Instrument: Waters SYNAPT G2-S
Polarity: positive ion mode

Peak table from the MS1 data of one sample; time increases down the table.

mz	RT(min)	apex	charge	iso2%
431.132	4.06	3.9e3	-	-
548.270	4.06	2.5e3	-	-
523.254	4.06	2.3e3	1	-
287.089	4.06	1.6e3	-	-
331.116	4.06	1.3e3	-	-
245.117	4.06	9.7e2	-	-
456.191	4.06	6.7e2	-	-
140.069	4.12	2.3e3	-	-
467.152	4.12	1.7e3	-	-
435.127	4.12	1.4e3	-	-
182.058	4.12	1.3e3	-	-
288.205	4.12	1.2e3	-	-
413.141	4.20	3.2e3	-	-
372.143	4.20	1.4e3	-	-
299.090	4.20	9.8e2	-	-
138.055	4.20	3.6e2	-	-
123.081	4.26	4.0e3	-	-
163.112	4.26	3.6e3	-	-
203.109	4.26	3.5e3	-	-
172.977	4.26	3.5e3	-	-
147.117	4.26	3.4e3	-	-
143.086	4.26	3.3e3	-	-
219.138	4.26	3.3e3	-	-
141.019	4.26	3.1e3	-	-
201.128	4.26	2.8e3	-	-
128.063	4.26	2.7e3	-	-
183.117	4.26	2.6e3	-	-
205.122	4.26	2.5e3	-	-
171.081	4.26	2.5e3	-	-
141.070	4.26	2.3e3	-	-
187.112	4.26	2.0e3	-	-
157.102	4.26	1.9e3	-	-
245.154	4.26	1.8e3	-	-
155.086	4.26	1.7e3	-	-
281.137	4.26	1.7e3	-	-
207.139	4.26	1.6e3	-	-
171.117	4.26	1.3e3	-	-
181.122	4.26	1.3e3	-	-
325.165	4.26	7.1e2	-	-
149.133	4.34	4.1e3	-	-
195.138	4.34	3.1e3	-	-
251.094	4.34	7.3e2	-	-
449.142	4.40	4.0e3	-	-
407.131	4.40	3.8e3	-	-
229.086	4.40	2.8e3	-	-
387.161	4.40	2.3e3	-	-
359.149	4.40	5.5e2	-	-
110.976	4.40	4.3e2	-	-
203.071	4.46	2.9e3	-	-
309.167	4.46	2.5e3	-	-
301.162	4.46	2.0e3	-	-
233.153	4.46	1.8e3	-	-
411.198	4.46	1.5e3	-	-
450.175	4.46	1.1e3	-	-
356.243	4.46	1.1e3	-	-
263.164	4.46	4.9e2	-	-
193.133	4.46	4.5e2	-	-
231.137	4.54	3.7e3	-	-
253.195	4.54	1.2e3	-	-
415.142	4.54	8.2e2	-	-
181.072	4.54	6.1e2	-	-
353.157	4.54	4.7e2	-	-
101.940	4.54	3.4e2	-	-
235.132	4.60	3.4e3	-	-
275.125	4.60	2.0e3	-	-
223.169	4.60	1.9e3	-	-
281.173	4.60	1.6e3	-	-
393.148	4.60	1.0e3	-	-
308.153	4.60	7.9e2	-	-
144.992	4.60	5.3e2	-	-
222.959	4.60	3.8e2	-	-
273.110	4.68	2.7e3	-	-
303.195	4.68	2.4e3	-	-
147.080	4.68	1.9e3	-	-
112.956	4.68	1.6e3	-	-
433.150	4.68	1.1e3	-	-
412.165	4.68	1.0e3	-	-
405.114	4.68	1.0e3	-	-
219.103	4.68	5.5e2	-	-
373.147	4.74	3.2e3	-	-
121.065	4.74	3.1e3	-	-
167.070	4.74	2.9e3	-	-
229.086	4.74	2.2e3	-	-
279.121	4.74	1.7e3	-	-
400.163	4.74	5.8e2	-	-
120.081	4.74	5.6e2	-	-
149.907	4.74	3.5e2	-	-
307.115	4.82	2.7e3	-	-
130.967	4.82	1.3e3	-	-
158.962	4.82	1.2e3	-	-
269.912	4.82	7.4e2	-	-
479.185	4.82	4.6e2	-	-
135.993	4.82	3.4e2	-	-
165.091	4.87	3.5e3	-	-
318.227	4.87	2.7e3	-	-
263.128	4.87	1.8e3	-	-
379.098	4.87	1.6e3	-	-
465.173	4.87	8.2e2	-	-
171.150	4.87	7.9e2	-	-
209.928	4.87	7.2e2	-	-
191.932	4.87	4.5e2	-	-
325.068	4.93	3.9e3	-	-
283.086	4.93	3.4e3	-	-
289.102	4.93	2.1e3	-	-
298.050	4.93	2.0e3	-	-
449.141	4.93	1.8e3	-	-
191.106	4.93	1.7e3	-	-
197.081	4.93	1.6e3	-	-
286.920	4.93	8.1e2	-	-
454.213	4.93	7.5e2	-	-
469.167	4.93	6.9e2	-	-
196.976	4.93	5.5e2	-	-
229.156	4.93	4.0e2	-	-
151.076	5.01	3.2e3	-	-
383.132	5.01	3.0e3	-	-
305.100	5.01	3.0e3	-	-
177.055	5.01	2.5e3	-	-
285.073	5.01	2.1e3	-	-
316.212	5.01	2.1e3	-	-
271.205	5.01	1.5e3	-	-
471.218	5.01	1.4e3	-	-
317.212	5.01	1.0e3	-	-
209.081	5.01	7.4e2	-	-
214.917	5.01	3.7e2	-	-
181.086	5.07	3.0e3	-	-
409.183	5.07	2.8e3	-	-
149.024	5.07	1.7e3	-	-
218.928	5.07	1.3e3	-	-
125.987	5.07	1.1e3	-	-
209.940	5.07	7.7e2	-	-
411.236	5.07	6.0e2	-	-
309.937	5.07	5.6e2	-	-
345.154	5.07	4.7e2	-	-
346.258	5.07	4.6e2	-	-
319.118	5.07	4.0e2	-	-
214.987	5.07	3.6e2	-	-
235.169	5.15	2.1e3	-	-
217.159	5.15	1.9e3	-	-
245.894	5.15	1.6e3	-	-
236.939	5.15	1.1e3	-	-
250.900	5.15	9.6e2	-	-
117.935	5.15	9.0e2	-	-
305.147	5.15	8.1e2	-	-
131.951	5.15	6.1e2	-	-
281.135	5.15	4.8e2	-	-
290.858	5.15	4.7e2	-	-
227.884	5.15	3.9e2	-	-
190.934	5.21	3.9e3	-	-
268.910	5.21	2.6e3	-	-
151.923	5.21	1.5e3	-	-
208.944	5.21	1.5e3	-	-
159.957	5.21	1.1e3	-	-
192.949	5.21	9.3e2	-	-
141.959	5.21	8.2e2	-	-
138.990	5.21	5.2e2	-	-
237.935	5.21	5.2e2	-	-
223.908	5.21	4.0e2	-	-
223.095	5.29	3.2e3	-	-
254.024	5.29	1.5e3	-	-
303.170	5.29	1.4e3	-	-
167.918	5.29	1.3e3	-	-
233.080	5.29	1.1e3	-	-
142.967	5.29	1.0e3	-	-
114.972	5.29	9.0e2	-	-
329.119	5.29	5.1e2	-	-
141.019	5.29	3.3e2	-	-
485.139	5.35	4.0e3	-	-
123.081	5.35	4.0e3	-	-
425.142	5.35	3.0e3	-	-
440.166	5.35	2.5e3	-	-
126.972	5.35	1.6e3	-	-
337.163	5.35	7.0e2	-	-
210.034	5.35	4.9e2	-	-
133.065	5.40	2.7e3	-	-
217.085	5.40	1.5e3	-	-
337.075	5.40	1.5e3	-	-
191.941	5.40	1.5e3	-	-
209.050	5.40	1.3e3	-	-
141.984	5.40	8.9e2	-	-
473.203	5.40	7.0e2	-	-
346.181	5.40	6.9e2	-	-
124.957	5.40	4.2e2	-	-
225.147	5.48	2.3e3	-	-
168.024	5.48	1.1e3	-	-
456.188	5.48	5.1e2	-	-
409.183	5.54	3.0e3	-	-
239.059	5.54	1.7e3	-	-
343.132	5.54	1.6e3	-	-
168.102	5.54	1.6e3	-	-
353.163	5.54	1.3e3	-	-
245.078	5.54	1.3e3	-	-
196.096	5.54	7.4e2	-	-
173.079	5.54	7.1e2	-	-
108.082	5.54	6.7e2	-	-
393.149	5.62	2.1e3	-	-
296.157	5.62	1.2e3	-	-
259.132	5.62	1.1e3	-	-
181.933	5.62	9.6e2	-	-
251.163	5.62	5.9e2	-	-
125.097	5.68	2.8e3	-	-
